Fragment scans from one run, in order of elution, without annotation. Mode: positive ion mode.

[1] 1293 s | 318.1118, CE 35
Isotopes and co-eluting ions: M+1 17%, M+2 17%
strong (>30%): 313.1063 295.0959 290.0903 248.0436
medium (5-30%): 318.1121 288.0747 286.0597 272.0799 272.0437 270.0643 268.0487 254.0331 230.0326 219.1337 219.0173 201.0066
weak (<5%): 234.0286 128.0558

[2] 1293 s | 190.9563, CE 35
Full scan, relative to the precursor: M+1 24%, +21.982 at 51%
strong (>30%): 190.9562
medium (5-30%): 117.0743
weak (<5%): 117.1564 116.0713 72.0948 67.0687 63.9358

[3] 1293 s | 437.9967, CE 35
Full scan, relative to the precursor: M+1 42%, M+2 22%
strong (>30%): 274.9597 217.2073
medium (5-30%): 379.0545 365.6527 300.9389 276.6959 240.1797 59.0215

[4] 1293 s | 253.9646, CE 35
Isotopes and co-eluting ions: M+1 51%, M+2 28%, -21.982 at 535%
strong (>30%): 248.9468 230.9487 212.9382
medium (5-30%): 253.9646
weak (<5%): 225.8345 148.0452 110.0623 102.0603

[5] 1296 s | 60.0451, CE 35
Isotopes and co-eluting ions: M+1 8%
strong (>30%): 60.0451
weak (<5%): 60.0815

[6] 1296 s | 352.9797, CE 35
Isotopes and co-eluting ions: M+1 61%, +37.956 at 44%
strong (>30%): 239.0214 234.0159 216.0050 210.9997 192.9897
medium (5-30%): 85.9104 69.0857 68.9539

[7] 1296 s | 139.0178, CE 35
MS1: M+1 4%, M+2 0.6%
strong (>30%): 134.0125 116.0022 97.9916 56.9656
medium (5-30%): 133.0062 75.9545 61.8978

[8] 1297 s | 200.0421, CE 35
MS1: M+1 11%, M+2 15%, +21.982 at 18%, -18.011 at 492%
strong (>30%): 194.9868 177.0262 159.0155 154.0102 135.9996
medium (5-30%): 200.0415 194.9780 176.9804 176.9513 176.0253 168.9870 158.0149 153.0091 152.9740 151.9769 150.9764 132.9659 113.1074

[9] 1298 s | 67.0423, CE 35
strong (>30%): 61.6327 61.3338 58.8955 58.8933 51.0625

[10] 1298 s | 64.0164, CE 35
strong (>30%): 61.9041 58.5429

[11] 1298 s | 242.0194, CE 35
strong (>30%): 237.0157 219.0038 218.9665 216.8605 213.9985 213.9889 195.9877
medium (5-30%): 237.0029 236.9679 236.9475 231.9998 212.9979 212.9879 194.9871 192.9899 176.8689 174.9933 141.0018

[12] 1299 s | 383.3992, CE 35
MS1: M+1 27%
strong (>30%): 308.9368 298.8808 290.9238 282.9342 266.9570 265.1069 249.9476 227.0397 140.8136 117.9667 59.0517

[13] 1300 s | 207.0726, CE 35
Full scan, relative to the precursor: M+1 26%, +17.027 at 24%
strong (>30%): 198.9708 179.0056 161.0405 143.0297 100.0247
medium (5-30%): 138.1191 118.0350 97.0573 64.0466

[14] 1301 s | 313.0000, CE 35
strong (>30%): 199.0417 176.0255 158.0150 153.0097 134.9992 91.0547
medium (5-30%): 307.9383 304.9168 289.9414 289.9258 286.9053 271.2036 249.8145 238.8133 181.0305 149.0234 126.9656 59.9688

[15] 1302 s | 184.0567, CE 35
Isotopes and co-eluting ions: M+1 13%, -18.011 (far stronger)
strong (>30%): 179.0239 161.0407 156.0078 155.0068 137.9973 135.0615 117.0511
medium (5-30%): 179.0511 178.0229 161.0588 161.0134 143.0484 143.0301 136.9963 136.0454 119.9874 118.0351 100.0246

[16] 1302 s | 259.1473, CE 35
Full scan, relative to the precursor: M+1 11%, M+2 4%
strong (>30%): 236.0047 235.9920 215.7779 212.9888 212.9765
medium (5-30%): 254.0159 253.9806 253.9678 248.9438 230.9994 230.9630 230.9324 213.1638 212.9611 209.9677 203.1803 194.9779 100.8798

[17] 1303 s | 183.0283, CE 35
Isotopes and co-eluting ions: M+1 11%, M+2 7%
strong (>30%): 178.0228 155.0068 136.9964
medium (5-30%): 160.0123
weak (<5%): 154.0102 153.0093 135.9997 134.9990 118.9862

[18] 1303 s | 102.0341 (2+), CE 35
strong (>30%): 97.0080 60.9584
medium (5-30%): 120.0237 88.0237 79.0185 78.9976 74.0971 74.0607 67.5105 56.9656
weak (<5%): 203.5242 120.0327 90.5262 84.0814 76.5157 72.0595 60.9872 58.0659

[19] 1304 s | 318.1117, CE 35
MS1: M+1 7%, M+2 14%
strong (>30%): 313.1062 295.0956 290.0904 248.0437
medium (5-30%): 318.1113 288.0747 286.0590 272.0804 272.0433 270.0645 268.0487 254.0331 230.0331 219.0171 201.0065
weak (<5%): 277.0858 128.0558 77.0090

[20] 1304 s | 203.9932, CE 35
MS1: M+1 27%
strong (>30%): 178.0140 173.0088 154.9980
medium (5-30%): 160.0032 136.9875
weak (<5%): 201.0299 198.9873 198.9189 196.0247 180.9928 180.9777 180.9090 103.8879 101.0254 82.0865 71.9874

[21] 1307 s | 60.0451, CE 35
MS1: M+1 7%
strong (>30%): 60.0451
weak (<5%): 60.0815

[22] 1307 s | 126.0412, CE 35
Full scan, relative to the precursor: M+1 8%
strong (>30%): 121.0359 121.0150 120.0326 119.0355 103.0255 102.0222 101.0253
medium (5-30%): 120.0144 103.0194 100.0249 84.9602 72.0654 65.0716 64.0889

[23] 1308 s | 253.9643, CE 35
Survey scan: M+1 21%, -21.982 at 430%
strong (>30%): 248.9469 230.9488 212.9385
medium (5-30%): 253.9651
weak (<5%): 124.1581

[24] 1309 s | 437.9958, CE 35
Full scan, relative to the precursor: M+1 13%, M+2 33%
strong (>30%): 274.9593 218.2030
medium (5-30%): 370.0131 300.9381 283.0166 256.9518 251.9807 169.9286 158.9281 100.1294 57.0501

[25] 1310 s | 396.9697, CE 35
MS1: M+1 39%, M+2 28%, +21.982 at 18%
strong (>30%): 370.8973 316.7756 287.2018 274.9597 239.0210 234.0799 216.0052 210.9997 192.9893 83.0729 70.8778 61.0778
medium (5-30%): 377.7215 71.9771 69.9354 68.8881 52.8988

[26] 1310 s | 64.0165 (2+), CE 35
strong (>30%): 124.5489 123.8148 123.0337 94.5326 88.9869 76.7855 75.6983 64.0190 61.6074 58.0958

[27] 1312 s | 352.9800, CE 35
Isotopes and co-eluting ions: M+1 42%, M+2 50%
strong (>30%): 239.0214 234.0159 216.0054 211.0000 192.9894
medium (5-30%): 326.8839 302.1325 237.0050 227.7547 120.8591 50.9519

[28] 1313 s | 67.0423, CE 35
strong (>30%): 67.0424 63.5937 61.5718 60.4065 57.9296 56.4041 54.4755 54.3175

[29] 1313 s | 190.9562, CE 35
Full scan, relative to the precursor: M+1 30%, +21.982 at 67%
strong (>30%): 190.9563
weak (<5%): 72.0186 57.0157 51.0469

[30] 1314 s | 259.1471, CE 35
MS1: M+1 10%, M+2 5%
strong (>30%): 236.0047 235.9921 212.9886 212.9762
medium (5-30%): 253.9804 253.9680 235.9716 230.9991 230.9329 217.9947 217.1586 213.9122 212.9611 209.9678 208.9675 194.9782 110.9838 87.0037

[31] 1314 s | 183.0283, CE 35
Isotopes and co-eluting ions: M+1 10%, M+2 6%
strong (>30%): 178.0227 160.0122 155.0068 136.9963
medium (5-30%): 154.0102
weak (<5%): 183.0282 153.0093 135.9998 134.9988 118.9860

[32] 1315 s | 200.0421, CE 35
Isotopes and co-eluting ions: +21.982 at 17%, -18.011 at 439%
strong (>30%): 194.9868 177.0264 159.0159 154.0101 150.9768 135.9998
medium (5-30%): 200.0428 182.0322 176.9890 176.9805 168.9871 158.0149 153.0091 152.9744 135.9918 134.9989 134.0127 132.9661

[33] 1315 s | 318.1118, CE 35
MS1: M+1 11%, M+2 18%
strong (>30%): 313.1061 295.0957 290.0902 248.0434
medium (5-30%): 318.1121 288.0746 286.0592 272.0795 272.0436 270.0644 268.0481 254.0329 230.0329 219.0170
weak (<5%): 254.0710 221.1256 201.0065 128.0556

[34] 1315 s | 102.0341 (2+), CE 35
strong (>30%): 97.0079 60.9584
medium (5-30%): 120.0236 88.0235 79.0184 78.9975 74.0971 74.0607 67.5105 56.9655
weak (<5%): 120.0325 90.5262 84.0814 76.5158 74.9779 59.0611 58.0658 56.0500

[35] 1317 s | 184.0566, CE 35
strong (>30%): 179.0237 161.0406 156.0076 155.0068 137.9972 135.0613 117.0510
medium (5-30%): 179.0509 178.0232 161.0584 161.0133 160.0123 143.0486 143.0300 136.9965 136.0455 118.0351 100.0248

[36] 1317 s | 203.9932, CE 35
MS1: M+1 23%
strong (>30%): 178.0140 154.9979
medium (5-30%): 198.9189 173.0087 136.9876
weak (<5%): 201.0299 199.0035 198.9876 196.0235 180.9765 180.9088 160.0035 101.8599 79.9523

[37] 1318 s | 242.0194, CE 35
strong (>30%): 237.0155 219.0038 218.9662 213.9984 195.9876
medium (5-30%): 242.0204 236.9677 236.9470 231.9998 218.0033 217.0064 213.9889 212.9978 212.9877 194.9871 151.9777 151.8391
weak (<5%): 62.0792

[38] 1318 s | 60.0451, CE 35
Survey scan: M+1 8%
strong (>30%): 60.0451
weak (<5%): 60.0815

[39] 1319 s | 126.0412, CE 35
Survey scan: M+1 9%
strong (>30%): 121.0359 121.0150 120.0328 119.0358 103.0255 102.0223 101.0253
medium (5-30%): 120.0142 103.0193 102.9708 100.0247 99.9023 98.8856 85.0513 84.9602

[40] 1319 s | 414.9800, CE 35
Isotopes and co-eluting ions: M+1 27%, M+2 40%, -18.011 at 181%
strong (>30%): 251.9813 119.0858
medium (5-30%): 401.7863 277.9602 257.3019 234.0148 227.0316 201.9983 150.8157 111.0303 57.0003

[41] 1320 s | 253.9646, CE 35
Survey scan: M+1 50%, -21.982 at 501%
strong (>30%): 248.9468 230.9488 214.0507 212.9382
medium (5-30%): 253.9646 214.0631
weak (<5%): 232.0572 225.0691 173.8421 163.8455 97.1112

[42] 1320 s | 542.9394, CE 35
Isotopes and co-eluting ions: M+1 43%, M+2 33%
strong (>30%): 214.1799
medium (5-30%): 498.5142 446.8850 365.8851 295.2457 291.9603 214.9255 83.0001

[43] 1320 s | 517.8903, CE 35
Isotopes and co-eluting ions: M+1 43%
strong (>30%): 396.8745 310.9597 270.1901 266.9567 227.0624 221.0007 146.1308 61.0743 55.0299

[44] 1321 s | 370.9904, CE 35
strong (>30%): 292.9572 268.2632 251.9807
medium (5-30%): 234.0159 216.0053 211.0010 210.9644 183.0747 120.9776 90.0606 68.9430 61.0361 61.0240 54.9651

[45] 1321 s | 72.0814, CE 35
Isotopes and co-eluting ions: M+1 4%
strong (>30%): 72.0814
medium (5-30%): 55.0550
weak (<5%): 57.0581

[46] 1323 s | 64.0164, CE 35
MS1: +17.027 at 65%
strong (>30%): 57.8187 50.6079

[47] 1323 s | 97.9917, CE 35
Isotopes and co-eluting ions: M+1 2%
strong (>30%): 56.9655

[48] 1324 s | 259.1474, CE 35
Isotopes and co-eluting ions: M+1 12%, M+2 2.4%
strong (>30%): 253.9685 236.0043 235.9917 212.9884 212.9761
medium (5-30%): 254.0153 230.9992 225.2796 223.2773 223.2659 218.7657 209.9677 200.1803 194.9777 172.1423

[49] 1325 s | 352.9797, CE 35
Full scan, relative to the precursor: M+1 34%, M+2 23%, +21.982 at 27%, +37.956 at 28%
strong (>30%): 234.0156 216.0055 211.0003 192.9893
medium (5-30%): 325.9550 311.3217 278.2786 239.9342 239.0212 227.0239 149.0381

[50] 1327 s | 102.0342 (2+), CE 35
strong (>30%): 97.0080 60.9584
medium (5-30%): 120.0327 120.0238 88.0236 79.0185 78.9977 76.5158 74.0970 74.0607 67.5105 56.9655
weak (<5%): 155.2584 78.9688 72.0815 70.0132 59.0611 58.0659

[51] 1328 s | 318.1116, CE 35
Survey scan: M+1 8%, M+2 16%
strong (>30%): 313.1063 295.0959 290.0905 248.0437
medium (5-30%): 318.1118 288.0749 286.0589 272.0797 272.0438 270.0641 268.0481 254.0331 230.0330 219.0171
weak (<5%): 277.0853 268.9457 201.0063 128.0557

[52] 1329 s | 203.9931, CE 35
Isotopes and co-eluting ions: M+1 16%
strong (>30%): 178.0141 154.9980
medium (5-30%): 180.9771 173.0087 136.9875
weak (<5%): 201.0305 198.9881 198.9195 196.0249 180.9085 160.0037 132.9348

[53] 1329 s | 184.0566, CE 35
strong (>30%): 179.0237 161.0406 161.0133 156.0077 155.0068 137.9972 136.9964 135.0615 118.0351 117.0512
medium (5-30%): 179.0510 178.0227 161.0588 143.0485 143.0302 136.0455 119.9874 100.0246

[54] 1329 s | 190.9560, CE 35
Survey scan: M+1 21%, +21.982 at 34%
strong (>30%): 190.9563
weak (<5%): 145.9697 138.9907 117.0742 97.9493 82.0291 72.0665 72.0200

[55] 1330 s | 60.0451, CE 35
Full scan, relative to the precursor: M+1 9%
strong (>30%): 60.0451
weak (<5%): 60.0815

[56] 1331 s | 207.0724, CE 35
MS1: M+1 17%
strong (>30%): 198.9705 161.0406 143.0302
medium (5-30%): 169.8144 137.9199 137.9140 100.0248 94.9519

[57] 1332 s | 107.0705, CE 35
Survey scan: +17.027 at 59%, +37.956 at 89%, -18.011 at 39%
strong (>30%): 91.0547 88.1162 61.0864

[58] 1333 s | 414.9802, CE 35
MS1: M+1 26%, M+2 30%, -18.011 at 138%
strong (>30%): 251.9800 119.0857
medium (5-30%): 381.9698 380.7772 276.9579 274.9491 231.2071 204.0972 201.2258 174.9933 149.1474 142.9099 128.0926 55.9743

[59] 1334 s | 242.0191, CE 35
strong (>30%): 237.0156 219.0040 218.9669 213.9986 213.9891 195.9880
medium (5-30%): 236.9678 236.9480 236.0150 231.9996 227.0321 212.9981 212.9880 210.9647 194.9876 192.8172 151.9772 102.0126

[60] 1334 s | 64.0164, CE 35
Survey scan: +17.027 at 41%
strong (>30%): 61.5571 56.3549 56.3528 51.5459 51.1493

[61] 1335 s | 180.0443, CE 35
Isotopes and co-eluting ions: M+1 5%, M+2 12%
strong (>30%): 176.0253 158.0148 153.0094 134.9989
medium (5-30%): 116.9885

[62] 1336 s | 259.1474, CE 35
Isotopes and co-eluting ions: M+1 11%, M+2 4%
strong (>30%): 236.0049 235.9921 215.8467 212.9887 212.9763
medium (5-30%): 254.0153 253.9802 253.9671 240.8269 230.9992 217.9940 217.1582 209.9678 197.1227 194.9780 153.0060 78.0061

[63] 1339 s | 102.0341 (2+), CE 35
strong (>30%): 97.0080 60.9584
medium (5-30%): 120.0238 88.0236 79.0185 78.9976 74.0971 74.0607 67.5105 56.9656
weak (<5%): 120.0324 90.5264 76.5158 65.0714 60.9872 59.0610 58.0658

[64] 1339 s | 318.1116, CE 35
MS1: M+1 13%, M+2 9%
strong (>30%): 313.1063 295.0958 290.0903 248.0436
medium (5-30%): 318.1115 288.0749 286.0588 272.0798 272.0441 270.0644 268.0488 254.0327 230.0331 219.0173 201.0068
weak (<5%): 277.0859 216.0182 128.0557

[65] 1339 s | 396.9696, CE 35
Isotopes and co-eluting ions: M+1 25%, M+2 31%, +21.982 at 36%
strong (>30%): 370.8991 326.8855 277.7805 274.9602 234.0157 216.0055 211.0000 192.9893 167.9814 51.9997
medium (5-30%): 244.8334 218.9893 207.0170 118.0398

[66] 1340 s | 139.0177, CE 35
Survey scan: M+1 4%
strong (>30%): 134.0125 116.0021 56.9655
medium (5-30%): 117.9335 98.0969 97.9917 66.9176

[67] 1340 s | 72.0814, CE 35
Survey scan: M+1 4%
strong (>30%): 72.0814
medium (5-30%): 57.0581 55.0550
weak (<5%): 56.0502

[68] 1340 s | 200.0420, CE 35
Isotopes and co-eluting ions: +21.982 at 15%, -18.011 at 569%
strong (>30%): 194.9868 177.0264 159.0159 154.0103 135.9999
medium (5-30%): 200.0421 176.9884 176.9803 176.0256 168.9864 153.0096 152.9735 151.9779 150.9767 139.0643 134.9990 132.9662 100.0241

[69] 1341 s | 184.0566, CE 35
strong (>30%): 179.0238 161.0407 156.0077 155.0067 137.9972 135.0615 118.0351 117.0512
medium (5-30%): 179.0510 178.0228 161.0591 161.0133 160.0120 143.0484 143.0301 136.9961 136.0454 100.0247

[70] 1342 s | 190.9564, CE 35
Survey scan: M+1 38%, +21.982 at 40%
strong (>30%): 190.9563
weak (<5%): 152.1209 144.9467 91.9904 70.9926

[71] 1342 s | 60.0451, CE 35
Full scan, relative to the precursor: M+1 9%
strong (>30%): 60.0451
weak (<5%): 60.0815

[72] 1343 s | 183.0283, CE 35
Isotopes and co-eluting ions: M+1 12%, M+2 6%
strong (>30%): 178.0227 160.0122 155.0067 136.9963
weak (<5%): 183.0285 154.0100 153.0091 135.9997 134.9987 118.9859

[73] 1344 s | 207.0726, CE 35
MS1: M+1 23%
strong (>30%): 198.9704 179.0059 161.0405 143.0301
medium (5-30%): 179.8762 158.0977 122.8522 90.0854 75.0798 73.0710 69.9109 68.8843 60.9883 59.9676

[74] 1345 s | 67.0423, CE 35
strong (>30%): 67.0424 64.0102 63.6828 52.1872

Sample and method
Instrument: Q Exactive
Study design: Stable-isotope probing of natural marine microbial communities from Puget Sound seawater spiked with 13C7,15N-labelled homarine. Particulate samples were collected over a time course (0 to 96 hours) to track homarine degradation products, with unamended seawater as control.
Sample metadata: setting: Puget Sound seawater, 8 m depth, summer; method: HILIC positive mode DDA; latitude and longitude as deposited: 48.15 N, 123.01 W; dose: 90 nM; treatment: 13C7,15N-labelled homarine; material: marine particulate matter on filter; time: 0 hours
Project: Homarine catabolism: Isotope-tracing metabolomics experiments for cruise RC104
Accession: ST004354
